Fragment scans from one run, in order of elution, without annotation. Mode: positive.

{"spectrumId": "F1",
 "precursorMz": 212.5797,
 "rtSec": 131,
 "mz": [103.0407, 105.0333, 105.0582, 106.0388, 132.9890, 149.0602, 151.0321, 178.9118, 203.0232, 209.0466],
 "intensity": [6, 100, 6, 11, 7, 32, 6, 6, 8, 6]}

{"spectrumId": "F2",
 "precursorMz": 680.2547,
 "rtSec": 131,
 "mz": [233.0738, 284.8633, 336.8568, 337.1031, 338.1030, 365.1361, 366.1442, 446.7527, 579.0292, 623.9196],
 "intensity": [4, 4, 5, 59, 13, 100, 18, 4, 4, 5]}

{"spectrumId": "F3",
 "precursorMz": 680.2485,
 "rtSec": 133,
 "mz": [337.1049, 338.1091, 364.1554, 365.1367, 366.1316, 367.1366, 532.9452],
 "intensity": [82, 14, 4, 100, 13, 6, 5]}

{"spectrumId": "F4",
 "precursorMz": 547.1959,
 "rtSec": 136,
 "mz": [233.0769, 285.1002, 337.1066, 337.2105, 338.1129, 365.1451, 398.8000, 446.8210, 468.1351, 476.9669],
 "intensity": [11, 7, 100, 10, 22, 7, 8, 6, 7, 7]}

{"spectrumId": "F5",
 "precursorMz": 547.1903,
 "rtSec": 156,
 "mz": [127.0397, 173.1331, 183.0980, 221.0075, 233.0759, 255.9418, 337.1027, 338.1039, 389.0537, 398.4783],
 "intensity": [5, 6, 6, 5, 22, 5, 100, 19, 5, 7]}

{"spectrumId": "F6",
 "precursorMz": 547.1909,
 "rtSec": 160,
 "mz": [233.0725, 234.0873, 306.9129, 337.1036, 338.1058, 342.0798, 355.1047, 356.8206, 397.9691, 413.9844],
 "intensity": [18, 7, 6, 100, 20, 6, 5, 5, 6, 6]}

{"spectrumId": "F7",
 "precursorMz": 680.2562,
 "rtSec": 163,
 "mz": [337.1053, 338.1069, 365.1365, 366.1377, 367.1329],
 "intensity": [37, 9, 100, 20, 7]}

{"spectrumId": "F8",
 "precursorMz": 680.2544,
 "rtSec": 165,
 "mz": [337.1046, 338.1045, 365.1344, 366.1388],
 "intensity": [52, 11, 100, 22]}

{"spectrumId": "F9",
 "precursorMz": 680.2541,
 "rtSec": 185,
 "mz": [337.1028, 338.1050, 365.1349, 366.1378, 367.1379],
 "intensity": [44, 12, 100, 20, 5]}

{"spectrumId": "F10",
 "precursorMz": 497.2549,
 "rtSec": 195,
 "mz": [87.0499, 105.0317, 165.0911, 355.1612, 437.2256, 453.1988, 479.2469, 480.2492, 495.2308, 497.2554],
 "intensity": [11, 10, 9, 10, 11, 12, 100, 19, 9, 81]}

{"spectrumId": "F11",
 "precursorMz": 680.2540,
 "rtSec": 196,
 "mz": [337.1040, 338.1086, 365.1348, 366.1372, 367.1425],
 "intensity": [56, 11, 100, 24, 5]}

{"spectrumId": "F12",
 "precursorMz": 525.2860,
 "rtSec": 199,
 "mz": [176.0667, 309.0774, 337.1019, 338.1080, 355.1116, 365.1347, 388.9908, 439.5369, 523.2711, 525.2847],
 "intensity": [9, 4, 13, 6, 6, 6, 4, 5, 4, 100]}

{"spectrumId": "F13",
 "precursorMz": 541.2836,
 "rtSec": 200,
 "mz": [149.0583, 329.0843, 331.0265, 386.4687, 481.2542, 523.2681, 524.2712, 525.2726, 539.2645, 541.2823],
 "intensity": [11, 11, 8, 10, 24, 47, 9, 12, 8, 100]}

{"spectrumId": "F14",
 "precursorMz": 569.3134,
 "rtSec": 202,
 "mz": [249.1152, 284.0424, 303.0873, 325.0744, 337.1016, 339.1048, 340.0200, 365.9221, 399.0644, 569.3203],
 "intensity": [16, 7, 8, 7, 19, 7, 9, 7, 9, 100]}

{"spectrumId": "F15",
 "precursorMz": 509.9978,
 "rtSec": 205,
 "mz": [181.0485, 265.1527, 267.1585, 337.1011, 395.4858, 451.4848, 479.2432, 479.5230, 480.2521, 507.4984],
 "intensity": [62, 52, 100, 94, 85, 81, 60, 46, 58, 65]}

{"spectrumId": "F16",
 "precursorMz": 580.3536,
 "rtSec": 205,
 "mz": [95.0503, 207.0977, 261.1252, 265.1401, 267.1226, 267.1566, 337.1035, 338.1021, 367.1386, 466.0104],
 "intensity": [9, 11, 15, 29, 9, 35, 100, 19, 12, 9]}

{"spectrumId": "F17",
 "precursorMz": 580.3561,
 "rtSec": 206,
 "mz": [193.0904, 207.0995, 265.1404, 266.1470, 267.1567, 308.9767, 337.1041, 338.1115, 365.1371, 525.2838],
 "intensity": [9, 35, 46, 12, 56, 12, 100, 26, 14, 10]}

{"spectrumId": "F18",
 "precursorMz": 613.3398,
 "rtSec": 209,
 "mz": [243.1029, 249.0986, 268.1602, 337.1018, 343.1099, 365.1306, 366.1288, 417.1494, 417.7513, 613.3336],
 "intensity": [18, 8, 15, 7, 7, 38, 10, 10, 8, 100]}

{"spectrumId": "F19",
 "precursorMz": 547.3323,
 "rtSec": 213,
 "mz": [233.0740, 261.1120, 337.1037, 338.1042, 339.1097, 365.1355, 545.1960],
 "intensity": [18, 5, 100, 14, 4, 8, 10]}

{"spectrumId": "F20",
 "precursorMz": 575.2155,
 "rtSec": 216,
 "mz": [99.0419, 149.0597, 233.0744, 261.1067, 263.1220, 265.1425, 337.1018, 338.1052, 365.1358, 366.1402],
 "intensity": [12, 29, 14, 48, 13, 18, 100, 16, 73, 24]}

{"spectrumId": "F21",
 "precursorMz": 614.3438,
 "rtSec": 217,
 "mz": [181.0480, 249.1141, 267.1570, 268.1567, 269.1624, 337.1040, 365.1359, 366.1517, 502.4912, 614.3394],
 "intensity": [16, 15, 28, 15, 19, 26, 53, 16, 14, 100]}

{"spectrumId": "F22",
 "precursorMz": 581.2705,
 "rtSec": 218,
 "mz": [267.1558, 268.1595, 337.1037],
 "intensity": [100, 20, 11]}

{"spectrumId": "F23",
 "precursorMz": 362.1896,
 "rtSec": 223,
 "mz": [105.0341, 106.0398, 133.0874, 137.0596, 163.0764, 164.0807, 181.0473, 215.0185, 359.1898, 362.1880],
 "intensity": [100, 12, 13, 10, 77, 26, 13, 11, 17, 38]}

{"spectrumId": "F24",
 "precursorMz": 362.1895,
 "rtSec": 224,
 "mz": [105.0331, 133.0887, 137.0609, 163.0750, 164.0768, 181.0477, 215.0283, 238.0360, 265.1223, 362.1879],
 "intensity": [66, 8, 13, 100, 13, 23, 18, 9, 9, 13]}

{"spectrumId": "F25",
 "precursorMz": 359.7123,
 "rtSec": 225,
 "mz": [105.0336, 121.1048, 129.0741, 163.0749, 173.0384, 181.0475, 199.0478, 215.0214, 233.0310, 277.1047],
 "intensity": [65, 8, 8, 100, 7, 26, 8, 13, 10, 7]}

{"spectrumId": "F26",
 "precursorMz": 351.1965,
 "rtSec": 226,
 "mz": [114.0391, 160.0415, 169.0498, 179.0370, 209.0782, 215.0255, 232.0716, 293.1315, 309.0912, 349.1812],
 "intensity": [16, 100, 10, 11, 11, 18, 16, 10, 13, 17]}

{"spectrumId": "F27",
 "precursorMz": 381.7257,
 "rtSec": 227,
 "mz": [133.0823, 177.1144, 181.0371, 196.0886, 199.0472, 305.1021, 306.1555, 359.1799, 359.6873, 379.2143],
 "intensity": [65, 79, 67, 78, 74, 67, 98, 89, 100, 87]}

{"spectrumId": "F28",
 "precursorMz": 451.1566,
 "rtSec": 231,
 "mz": [105.0346, 183.0979, 219.0703, 234.1133, 251.1216, 265.1372, 272.1555, 317.0822, 447.7587, 451.1557],
 "intensity": [8, 7, 7, 8, 8, 12, 9, 14, 7, 100]}

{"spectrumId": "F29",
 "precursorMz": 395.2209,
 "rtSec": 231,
 "mz": [179.0051, 188.9798, 215.0239, 232.1273, 269.0326, 281.1283, 287.0626, 359.0960, 373.2058, 393.1828],
 "intensity": [41, 48, 100, 49, 40, 42, 42, 43, 45, 98]}

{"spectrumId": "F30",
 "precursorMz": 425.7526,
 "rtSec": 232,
 "mz": [80.0552, 133.0627, 133.0859, 144.0775, 166.0872, 177.1117, 178.1123, 215.0974, 241.0936, 403.2085],
 "intensity": [21, 33, 100, 20, 50, 83, 27, 22, 20, 29]}

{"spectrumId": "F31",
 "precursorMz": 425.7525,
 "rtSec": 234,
 "mz": [89.0603, 133.0887, 167.0690, 168.0713, 177.1125, 211.0942, 277.0979, 283.1718, 285.1021, 341.0121],
 "intensity": [40, 100, 92, 39, 88, 62, 41, 37, 46, 38]}

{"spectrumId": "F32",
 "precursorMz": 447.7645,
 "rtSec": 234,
 "mz": [89.0605, 133.0864, 163.0720, 166.0950, 177.1059, 263.0888, 283.1756, 287.0536, 407.0658, 445.3033],
 "intensity": [63, 100, 60, 56, 57, 57, 88, 54, 64, 64]}

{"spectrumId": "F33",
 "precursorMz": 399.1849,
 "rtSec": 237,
 "mz": [211.0897, 213.0813, 229.0920, 230.0951, 231.0893, 247.1014, 248.1030, 249.1012, 381.1704, 399.1832],
 "intensity": [44, 11, 100, 30, 16, 78, 20, 16, 19, 11]}

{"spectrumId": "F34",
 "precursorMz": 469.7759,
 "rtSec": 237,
 "mz": [89.0598, 133.0853, 166.0930, 177.1101, 195.0509, 245.0691, 261.1053, 261.1283, 263.0785, 467.2531],
 "intensity": [57, 100, 22, 67, 22, 29, 45, 30, 53, 22]}

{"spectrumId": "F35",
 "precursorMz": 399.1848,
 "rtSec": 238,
 "mz": [191.0739, 193.0702, 211.0814, 212.0839, 227.0588, 229.0936, 231.0965, 247.1013, 248.1076, 381.1747],
 "intensity": [20, 20, 50, 20, 21, 100, 16, 34, 21, 19]}

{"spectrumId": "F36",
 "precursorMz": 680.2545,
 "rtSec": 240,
 "mz": [337.1024, 338.1064, 365.1341, 366.1375, 367.1392],
 "intensity": [64, 11, 100, 32, 7]}

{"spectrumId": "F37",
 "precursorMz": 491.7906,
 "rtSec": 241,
 "mz": [117.0925, 123.0393, 133.0853, 166.0930, 177.1112, 188.1017, 261.1072, 265.1660, 283.1743, 393.2105],
 "intensity": [23, 20, 100, 20, 57, 25, 17, 16, 16, 16]}

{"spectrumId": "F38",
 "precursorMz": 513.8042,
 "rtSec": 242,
 "mz": [133.0884, 177.1103, 188.1037, 254.1219, 278.1222, 283.1748, 337.1075, 401.0753, 511.1343, 512.2455],
 "intensity": [74, 100, 36, 21, 20, 24, 28, 21, 19, 22]}

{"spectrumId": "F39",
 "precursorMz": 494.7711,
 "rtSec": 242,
 "mz": [107.0481, 133.0855, 164.9259, 177.1095, 181.0495, 283.1486, 285.0721, 297.1533, 337.1003, 494.7686],
 "intensity": [22, 24, 19, 20, 20, 16, 16, 15, 15, 100]}

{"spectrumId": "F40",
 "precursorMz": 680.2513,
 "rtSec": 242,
 "mz": [233.0761, 337.1028, 338.1080, 365.1343, 366.1395],
 "intensity": [4, 33, 9, 100, 27]}

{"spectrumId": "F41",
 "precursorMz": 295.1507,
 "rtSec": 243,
 "mz": [105.0702, 147.9821, 160.9908, 179.0027, 184.0036, 197.0083, 202.0119, 215.0224, 216.0266, 233.0323],
 "intensity": [9, 11, 23, 14, 8, 26, 7, 100, 7, 9]}

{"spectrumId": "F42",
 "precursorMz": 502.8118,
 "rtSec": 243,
 "mz": [133.0868, 215.0218, 233.0773, 267.0537, 285.0643, 295.0485, 295.1528, 296.0522, 299.0410, 313.0589],
 "intensity": [9, 9, 36, 25, 58, 100, 16, 9, 9, 93]}

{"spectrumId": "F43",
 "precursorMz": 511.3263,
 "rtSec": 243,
 "mz": [133.0859, 181.0499, 233.0771, 234.0791, 283.0280, 298.0262, 299.0417, 300.9910, 307.0292, 316.0373],
 "intensity": [23, 82, 100, 15, 11, 10, 11, 10, 31, 13]}

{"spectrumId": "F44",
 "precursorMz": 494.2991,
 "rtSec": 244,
 "mz": [181.0497, 233.0781, 249.0438, 267.0534, 285.0203, 285.0631, 303.0295, 305.0275, 388.1121, 459.1278],
 "intensity": [19, 11, 12, 51, 20, 100, 73, 15, 21, 18]}

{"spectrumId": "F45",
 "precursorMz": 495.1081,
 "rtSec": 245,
 "mz": [160.9913, 179.0006, 181.0467, 197.0114, 215.0220, 249.0429, 267.0529, 285.0213, 285.0620, 303.0283],
 "intensity": [22, 19, 20, 38, 100, 30, 51, 10, 80, 37]}

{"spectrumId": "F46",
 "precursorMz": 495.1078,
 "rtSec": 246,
 "mz": [179.0006, 197.0097, 215.0206, 249.0418, 267.0519, 268.0596, 285.0175, 285.0627, 286.0672, 303.0282],
 "intensity": [19, 23, 77, 24, 76, 10, 13, 100, 11, 42]}

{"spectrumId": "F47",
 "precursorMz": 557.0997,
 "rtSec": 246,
 "mz": [197.0109, 249.0415, 267.0531, 285.0641, 301.0547, 347.0106, 348.0117, 349.0098, 365.0207, 366.0210],
 "intensity": [6, 13, 40, 47, 6, 61, 6, 6, 100, 16]}

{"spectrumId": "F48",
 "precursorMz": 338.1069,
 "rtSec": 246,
 "mz": [105.0341, 149.0602, 160.9901, 163.0271, 179.0020, 181.0382, 197.0104, 215.0218, 216.0257, 267.0518],
 "intensity": [49, 13, 25, 11, 22, 10, 34, 100, 24, 10]}

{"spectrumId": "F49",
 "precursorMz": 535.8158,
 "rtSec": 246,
 "mz": [133.0847, 177.1125, 181.0486, 182.0509, 323.1492, 323.1782, 324.1111, 325.1556, 325.1963, 333.1152],
 "intensity": [100, 40, 90, 31, 47, 32, 27, 47, 31, 26]}

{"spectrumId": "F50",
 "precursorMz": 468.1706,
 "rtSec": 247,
 "mz": [105.0344, 233.0757, 257.0736, 258.0820, 261.1099, 267.0875, 273.0943, 282.0996, 363.1259, 364.1332],
 "intensity": [10, 8, 13, 19, 15, 30, 8, 24, 100, 7]}

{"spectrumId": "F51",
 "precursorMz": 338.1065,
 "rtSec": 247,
 "mz": [105.0337, 149.0598, 160.9893, 179.0013, 181.0367, 197.0097, 215.0221, 216.0241, 267.0525, 285.0631],
 "intensity": [58, 15, 31, 29, 14, 25, 100, 21, 19, 14]}

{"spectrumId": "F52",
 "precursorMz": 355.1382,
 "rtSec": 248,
 "mz": [181.0453, 189.0404, 199.0421, 215.0212, 223.0765, 225.0616, 251.0771, 267.0515, 285.0629, 313.0579],
 "intensity": [27, 25, 20, 100, 26, 29, 24, 39, 37, 22]}

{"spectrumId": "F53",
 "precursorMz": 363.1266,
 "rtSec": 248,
 "mz": [105.0330, 106.0363, 163.0753, 177.0531, 186.0615, 215.0184, 267.0520, 279.1363, 285.0635, 353.1069],
 "intensity": [100, 27, 53, 54, 52, 38, 34, 32, 56, 33]}

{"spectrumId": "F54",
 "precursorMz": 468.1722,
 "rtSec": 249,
 "mz": [105.0349, 215.0571, 233.0757, 258.0853, 261.1080, 267.0858, 282.0981, 285.0600, 363.1270, 364.1220],
 "intensity": [11, 20, 28, 12, 100, 19, 22, 18, 93, 14]}

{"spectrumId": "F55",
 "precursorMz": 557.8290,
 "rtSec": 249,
 "mz": [133.0872, 233.0754, 239.1444, 309.0059, 347.0093, 349.1953, 351.1984, 365.0202, 366.0182, 515.1572],
 "intensity": [40, 32, 12, 11, 32, 17, 11, 100, 26, 28]}

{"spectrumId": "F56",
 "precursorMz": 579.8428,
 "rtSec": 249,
 "mz": [133.0852, 175.0948, 177.1113, 188.1006, 221.1369, 283.1700, 337.1017, 365.1395, 366.1364, 367.1388],
 "intensity": [100, 19, 62, 18, 22, 24, 24, 32, 21, 43]}

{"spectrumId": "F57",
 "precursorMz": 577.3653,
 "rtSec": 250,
 "mz": [133.0842, 177.1122, 233.0753, 365.1341, 366.1367],
 "intensity": [7, 5, 11, 100, 18]}

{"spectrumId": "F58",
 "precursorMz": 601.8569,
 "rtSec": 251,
 "mz": [89.0618, 133.0844, 166.0871, 177.1115, 215.0854, 221.1386, 283.1692, 313.0959, 365.1350, 593.8472],
 "intensity": [32, 100, 20, 64, 11, 33, 25, 14, 21, 11]}

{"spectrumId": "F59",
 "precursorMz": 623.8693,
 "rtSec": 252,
 "mz": [89.0603, 133.0851, 134.0873, 177.1083, 188.0986, 221.1362, 233.0771, 283.1752, 337.1037, 622.0200],
 "intensity": [45, 100, 21, 79, 30, 47, 46, 38, 70, 34]}

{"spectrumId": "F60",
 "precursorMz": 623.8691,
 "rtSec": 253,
 "mz": [133.0852, 166.0901, 177.1097, 221.1379, 265.1634, 283.1737, 337.1054, 338.1101, 615.3466, 622.0270],
 "intensity": [92, 27, 100, 28, 30, 48, 73, 23, 23, 53]}

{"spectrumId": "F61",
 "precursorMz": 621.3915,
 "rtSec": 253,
 "mz": [133.0868, 177.1131, 188.1028, 233.0788, 277.1000, 283.1746, 337.1012, 365.1330, 604.3766, 613.3858],
 "intensity": [60, 100, 16, 18, 69, 21, 15, 36, 16, 29]}

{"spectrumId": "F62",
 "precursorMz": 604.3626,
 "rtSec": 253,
 "mz": [89.0572, 133.0851, 177.1121, 219.0614, 261.1100, 277.1030, 329.0116, 337.1096, 365.1360, 420.0215],
 "intensity": [19, 19, 18, 18, 15, 25, 12, 19, 100, 14]}

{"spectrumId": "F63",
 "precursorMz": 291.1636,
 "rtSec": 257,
 "mz": [157.0738, 173.0453, 175.0829, 191.0576, 193.0913, 194.0945, 195.0879, 209.0704, 231.1095, 273.1490],
 "intensity": [9, 10, 25, 9, 100, 21, 21, 21, 11, 17]}

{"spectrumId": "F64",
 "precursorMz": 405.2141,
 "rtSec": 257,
 "mz": [155.0363, 173.0465, 191.0594, 209.0685, 210.0756, 215.0206, 227.0802, 267.0497, 289.1326, 337.1017],
 "intensity": [6, 18, 49, 100, 6, 11, 12, 5, 5, 7]}

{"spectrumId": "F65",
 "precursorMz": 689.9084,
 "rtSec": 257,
 "mz": [89.0598, 133.0840, 144.0780, 177.1113, 178.1173, 221.1347, 233.0737, 239.1481, 283.1745, 689.9124],
 "intensity": [45, 83, 30, 100, 20, 36, 18, 32, 25, 24]}

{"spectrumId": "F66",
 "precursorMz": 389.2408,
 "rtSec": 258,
 "mz": [173.0438, 191.0559, 193.0918, 194.0862, 197.0063, 209.0675, 231.1035, 255.1488, 273.1508, 387.2300],
 "intensity": [10, 20, 100, 17, 11, 20, 10, 10, 11, 11]}

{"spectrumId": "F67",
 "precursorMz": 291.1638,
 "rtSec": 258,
 "mz": [160.9918, 173.0676, 175.0829, 193.0911, 194.0924, 195.0904, 196.0901, 209.0673, 231.1054, 273.1545],
 "intensity": [9, 9, 14, 100, 21, 22, 7, 24, 13, 18]}

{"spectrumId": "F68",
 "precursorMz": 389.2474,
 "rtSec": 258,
 "mz": [121.0695, 179.0062, 193.0905, 198.1170, 202.0285, 209.0690, 219.0179, 231.1053, 267.0896, 389.2492],
 "intensity": [4, 9, 20, 4, 5, 9, 6, 5, 5, 100]}

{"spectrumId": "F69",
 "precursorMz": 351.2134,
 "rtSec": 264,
 "mz": [106.0613, 114.0374, 149.0559, 160.0424, 190.0974, 209.0662, 216.1155, 229.0897, 247.0854, 351.2139],
 "intensity": [16, 11, 7, 29, 6, 6, 7, 7, 6, 100]}

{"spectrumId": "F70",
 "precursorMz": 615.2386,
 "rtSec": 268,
 "mz": [142.9302, 157.0985, 190.1223, 303.1612, 305.1719, 333.1872, 335.1765, 337.0981, 494.2657, 615.2372],
 "intensity": [4, 4, 4, 4, 5, 4, 4, 11, 5, 100]}

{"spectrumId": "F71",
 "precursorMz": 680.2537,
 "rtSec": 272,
 "mz": [335.1828, 337.1028, 338.1077, 365.1350, 366.1366, 367.1341],
 "intensity": [7, 44, 15, 100, 18, 4]}

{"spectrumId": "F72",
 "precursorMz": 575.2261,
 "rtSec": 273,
 "mz": [233.0722, 243.0977, 261.1098, 263.1243, 337.1058, 365.1369, 366.1310, 367.1382, 414.6641, 423.1732],
 "intensity": [7, 5, 18, 7, 32, 100, 19, 5, 5, 5]}

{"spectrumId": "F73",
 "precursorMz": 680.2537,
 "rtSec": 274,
 "mz": [335.1829, 337.1045, 338.1066, 365.1337, 366.1402],
 "intensity": [4, 52, 10, 100, 29]}

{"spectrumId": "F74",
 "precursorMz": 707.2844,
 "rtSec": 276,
 "mz": [123.0786, 183.1176, 350.2127, 365.1343, 365.1963, 366.1391, 391.2094, 405.1092, 439.4720, 469.4308],
 "intensity": [7, 17, 7, 100, 11, 39, 8, 8, 8, 9]}

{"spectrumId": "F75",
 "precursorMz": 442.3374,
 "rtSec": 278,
 "mz": [176.0937, 186.0627, 206.0686, 233.0753, 234.0755, 249.0538, 259.0356, 340.0291, 346.0242, 385.1476],
 "intensity": [11, 10, 10, 100, 14, 9, 9, 9, 10, 10]}

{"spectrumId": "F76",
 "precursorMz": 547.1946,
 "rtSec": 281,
 "mz": [233.0760, 337.1029, 338.1092],
 "intensity": [15, 100, 23]}

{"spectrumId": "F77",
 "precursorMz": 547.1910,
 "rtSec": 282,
 "mz": [233.0782, 261.1106, 337.1027, 338.1045],
 "intensity": [15, 5, 100, 25]}

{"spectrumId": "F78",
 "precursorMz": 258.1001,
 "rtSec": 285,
 "mz": [105.0341, 106.0400, 153.0924, 163.0758, 164.0766, 179.0025, 215.0265, 216.0227],
 "intensity": [100, 15, 5, 33, 5, 4, 16, 7]}

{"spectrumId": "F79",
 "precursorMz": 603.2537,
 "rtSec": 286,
 "mz": [261.1103, 365.1342, 366.1369],
 "intensity": [19, 100, 25]}

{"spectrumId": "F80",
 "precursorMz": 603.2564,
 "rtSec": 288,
 "mz": [243.1042, 261.1074, 365.1345, 366.1385],
 "intensity": [4, 20, 100, 27]}

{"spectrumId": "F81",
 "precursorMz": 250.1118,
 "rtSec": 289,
 "mz": [105.0336, 135.0502, 181.0342, 199.0448, 200.0460, 201.0422, 203.0555, 221.0646, 239.0753, 240.0785],
 "intensity": [78, 14, 15, 100, 21, 13, 12, 32, 58, 15]}

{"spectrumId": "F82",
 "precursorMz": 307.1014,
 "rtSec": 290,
 "mz": [105.0340, 129.0730, 181.0357, 182.0404, 199.0433, 200.0423, 215.0205, 221.0668, 239.0749, 279.1086],
 "intensity": [40, 12, 17, 19, 100, 16, 16, 20, 47, 15]}

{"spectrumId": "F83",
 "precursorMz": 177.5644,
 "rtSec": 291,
 "mz": [77.0378, 105.0329, 112.9912, 133.0154, 146.9718, 149.0098, 151.0261, 152.0208, 167.0242, 169.0361],
 "intensity": [9, 100, 17, 21, 5, 7, 10, 6, 10, 9]}

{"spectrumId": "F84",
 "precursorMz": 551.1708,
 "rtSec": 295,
 "mz": [179.0028, 197.0116, 215.0233, 237.0457, 277.0746, 295.0835, 313.0490, 313.0924, 331.0607, 333.0583],
 "intensity": [26, 31, 74, 15, 24, 91, 25, 100, 79, 30]}

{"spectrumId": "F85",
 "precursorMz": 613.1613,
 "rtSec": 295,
 "mz": [253.0033, 261.1060, 271.0143, 289.0244, 295.0829, 329.0789, 375.0414, 393.0502, 394.0525, 395.0500],
 "intensity": [6, 8, 6, 8, 6, 7, 47, 100, 11, 8]}

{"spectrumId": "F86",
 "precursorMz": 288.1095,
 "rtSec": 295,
 "mz": [105.0346, 149.0584, 160.9897, 179.0029, 191.0560, 197.0099, 209.0656, 215.0213, 216.0263, 277.0722],
 "intensity": [39, 21, 17, 13, 11, 24, 10, 100, 18, 26]}

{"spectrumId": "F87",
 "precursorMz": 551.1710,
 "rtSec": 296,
 "mz": [163.0755, 197.0100, 215.0210, 261.1085, 277.0695, 295.0859, 313.0941, 314.0979, 331.0615, 333.0591],
 "intensity": [35, 18, 86, 27, 35, 94, 100, 19, 87, 15]}

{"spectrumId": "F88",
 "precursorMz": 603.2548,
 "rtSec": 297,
 "mz": [261.1083, 262.1115, 365.1339, 366.1383, 369.1951, 387.2054],
 "intensity": [29, 6, 100, 19, 4, 12]}

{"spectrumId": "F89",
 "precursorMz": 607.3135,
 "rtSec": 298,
 "mz": [261.1087, 287.1117, 351.1783, 365.1346, 366.1377, 367.1389, 369.1933, 370.2007, 387.2037, 388.2089],
 "intensity": [13, 9, 9, 17, 19, 10, 47, 9, 100, 18]}

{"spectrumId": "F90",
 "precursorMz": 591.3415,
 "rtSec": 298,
 "mz": [261.1078, 262.1115, 271.1377, 335.2110, 336.2080, 353.2254, 354.2288, 371.2279, 372.2293, 373.2285],
 "intensity": [96, 9, 14, 11, 5, 100, 27, 21, 8, 5]}

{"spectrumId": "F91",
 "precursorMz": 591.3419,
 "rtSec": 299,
 "mz": [261.1066, 262.1090, 271.1367, 335.2112, 351.2116, 353.2235, 354.2315, 355.2261, 365.1369, 372.2267],
 "intensity": [100, 20, 18, 18, 12, 94, 23, 11, 10, 14]}

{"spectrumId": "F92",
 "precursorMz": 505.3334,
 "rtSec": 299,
 "mz": [215.0194, 261.1100, 262.1179, 263.1099, 265.1371, 265.1745, 266.1748, 267.1154, 267.1553, 505.3325],
 "intensity": [7, 28, 4, 4, 9, 14, 4, 4, 39, 100]}

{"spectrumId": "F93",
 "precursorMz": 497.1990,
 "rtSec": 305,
 "mz": [163.0723, 259.0939, 261.1069, 262.1096, 317.1395, 377.1519, 437.1817],
 "intensity": [5, 18, 100, 12, 6, 9, 5]}

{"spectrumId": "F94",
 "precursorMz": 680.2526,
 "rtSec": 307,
 "mz": [337.1048, 338.1087, 365.1336, 366.1396, 367.1390, 369.1934],
 "intensity": [63, 11, 100, 16, 7, 7]}

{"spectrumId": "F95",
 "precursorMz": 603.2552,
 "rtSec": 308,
 "mz": [259.0926, 260.0963, 261.1103, 365.1337, 366.1372],
 "intensity": [24, 7, 18, 100, 20]}

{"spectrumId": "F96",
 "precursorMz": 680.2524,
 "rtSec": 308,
 "mz": [337.1036, 338.1093, 365.1339, 366.1392],
 "intensity": [40, 9, 100, 25]}

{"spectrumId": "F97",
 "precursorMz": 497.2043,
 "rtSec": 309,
 "mz": [175.1124, 259.0933, 260.0974, 261.1081, 262.1078, 377.1569],
 "intensity": [8, 100, 21, 76, 7, 7]}

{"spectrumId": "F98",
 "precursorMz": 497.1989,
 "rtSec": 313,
 "mz": [107.0851, 193.1218, 235.1298, 261.1093, 262.1116, 317.1520, 377.1499, 378.1514, 437.1711, 438.1705],
 "intensity": [8, 7, 6, 100, 12, 6, 15, 7, 14, 8]}

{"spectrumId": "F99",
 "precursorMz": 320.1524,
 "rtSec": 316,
 "mz": [107.0492, 108.0517, 133.0640, 147.0798, 161.0622, 170.0663, 231.0652, 249.0791, 251.0977, 267.0899],
 "intensity": [100, 5, 12, 5, 14, 29, 11, 8, 11, 22]}

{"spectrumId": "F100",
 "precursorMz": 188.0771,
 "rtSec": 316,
 "mz": [105.0009, 105.0331, 107.0486, 108.0514, 121.0641, 133.0615, 141.0182, 146.0682, 161.0613, 181.0148],
 "intensity": [6, 6, 100, 9, 7, 9, 6, 10, 7, 8]}

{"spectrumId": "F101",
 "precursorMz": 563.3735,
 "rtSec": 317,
 "mz": [177.1394, 233.0813, 277.1825, 308.9734, 310.0941, 326.1052, 337.1076, 366.1491, 561.3361, 563.3749],
 "intensity": [3, 8, 3, 3, 3, 3, 6, 4, 5, 100]}

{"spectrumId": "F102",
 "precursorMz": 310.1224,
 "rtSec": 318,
 "mz": [88.0233, 102.9892, 106.0357, 116.0159, 118.0289, 166.9551, 170.0789, 179.9876, 215.0285, 303.1105],
 "intensity": [9, 18, 9, 76, 13, 100, 9, 10, 10, 9]}

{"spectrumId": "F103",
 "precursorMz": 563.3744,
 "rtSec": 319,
 "mz": [125.0919, 249.1481, 253.1454, 261.1080, 263.1616, 325.2002, 337.1026, 338.1017, 561.3279, 563.3732],
 "intensity": [5, 7, 6, 7, 5, 5, 33, 7, 6, 100]}

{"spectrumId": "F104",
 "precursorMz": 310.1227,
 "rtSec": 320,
 "mz": [91.0549, 95.0878, 96.1247, 100.0205, 105.0332, 116.0169, 118.0301, 165.0908, 166.9561, 202.0772],
 "intensity": [13, 14, 12, 34, 13, 100, 25, 10, 75, 10]}

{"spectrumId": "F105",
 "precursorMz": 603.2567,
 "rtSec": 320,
 "mz": [107.0479, 189.1265, 227.1260, 261.1078, 262.1087, 283.1596, 365.1365, 366.1346, 367.1141, 367.1436],
 "intensity": [7, 6, 5, 34, 5, 6, 100, 26, 10, 9]}

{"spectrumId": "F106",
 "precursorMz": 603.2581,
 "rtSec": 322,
 "mz": [161.0995, 261.1053, 337.1063, 365.1344, 366.1382, 367.1136],
 "intensity": [4, 17, 9, 100, 22, 9]}

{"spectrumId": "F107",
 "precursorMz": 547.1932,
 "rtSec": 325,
 "mz": [233.0782, 337.1039, 338.1067],
 "intensity": [15, 100, 20]}

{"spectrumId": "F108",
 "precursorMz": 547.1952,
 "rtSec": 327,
 "mz": [185.0610, 233.0781, 293.1699, 337.1028, 338.1075, 545.3484],
 "intensity": [6, 13, 5, 100, 22, 7]}

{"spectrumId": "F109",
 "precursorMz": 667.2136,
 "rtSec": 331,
 "mz": [337.1030, 338.1083, 353.0978, 354.1031, 355.1047, 609.2476],
 "intensity": [49, 9, 100, 18, 5, 6]}

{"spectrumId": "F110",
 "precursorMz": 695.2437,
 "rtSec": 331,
 "mz": [353.0978, 354.0975, 365.1352, 366.1375],
 "intensity": [76, 14, 100, 20]}

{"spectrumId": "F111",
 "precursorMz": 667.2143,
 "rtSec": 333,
 "mz": [337.1036, 338.1086, 353.0984, 354.1019, 609.2524],
 "intensity": [50, 10, 100, 17, 7]}

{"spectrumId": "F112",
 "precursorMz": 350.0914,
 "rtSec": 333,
 "mz": [105.0350, 121.0287, 121.0499, 122.0306, 149.0586, 165.0534, 166.0586, 202.1314, 288.1211],
 "intensity": [7, 50, 5, 6, 36, 100, 11, 5, 5]}

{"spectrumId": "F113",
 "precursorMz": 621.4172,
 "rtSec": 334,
 "mz": [293.1734, 305.1292, 321.1661, 337.1053, 338.1041, 353.0980, 365.1375, 381.1182, 406.9707, 621.4159],
 "intensity": [4, 2, 2, 6, 3, 17, 4, 2, 2, 100]}

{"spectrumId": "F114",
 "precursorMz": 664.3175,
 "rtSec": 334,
 "mz": [169.0986, 185.1350, 227.1419, 228.1411, 287.1593, 337.1053, 353.0980, 354.1035],
 "intensity": [6, 5, 10, 4, 6, 61, 100, 15]}

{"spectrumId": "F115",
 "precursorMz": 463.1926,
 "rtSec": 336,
 "mz": [149.0593, 163.0809, 174.0736, 215.0195, 233.0733, 237.0578, 251.1219, 347.1126, 348.1092, 463.1917],
 "intensity": [9, 5, 6, 6, 8, 5, 6, 19, 8, 100]}

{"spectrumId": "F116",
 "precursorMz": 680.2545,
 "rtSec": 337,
 "mz": [335.2216, 337.1033, 338.1102, 353.0980, 354.1037, 365.1348, 366.1357, 367.1173],
 "intensity": [4, 23, 8, 100, 10, 61, 8, 5]}

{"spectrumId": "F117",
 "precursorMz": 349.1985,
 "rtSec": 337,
 "mz": [105.0338, 106.0380, 121.0283, 138.1187, 149.0599, 150.0613, 151.0357, 165.0534, 166.0568, 173.0090],
 "intensity": [32, 13, 62, 5, 58, 5, 5, 100, 7, 7]}

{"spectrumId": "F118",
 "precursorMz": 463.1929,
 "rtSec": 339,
 "mz": [121.0984, 228.1028, 233.0870, 243.0858, 244.0894, 335.2372, 347.1103, 348.1134, 360.2574, 463.1923],
 "intensity": [4, 5, 4, 21, 4, 4, 23, 8, 5, 100]}

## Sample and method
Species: Homo sapiens
Mass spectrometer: maXis
Study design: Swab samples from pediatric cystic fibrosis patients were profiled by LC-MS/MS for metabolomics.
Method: maXis LC-MS/MS
Clinical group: pediatric cystic fibrosis
Study: Pediatric CF samples
Keywords: Cystic fibrosis, pediatric
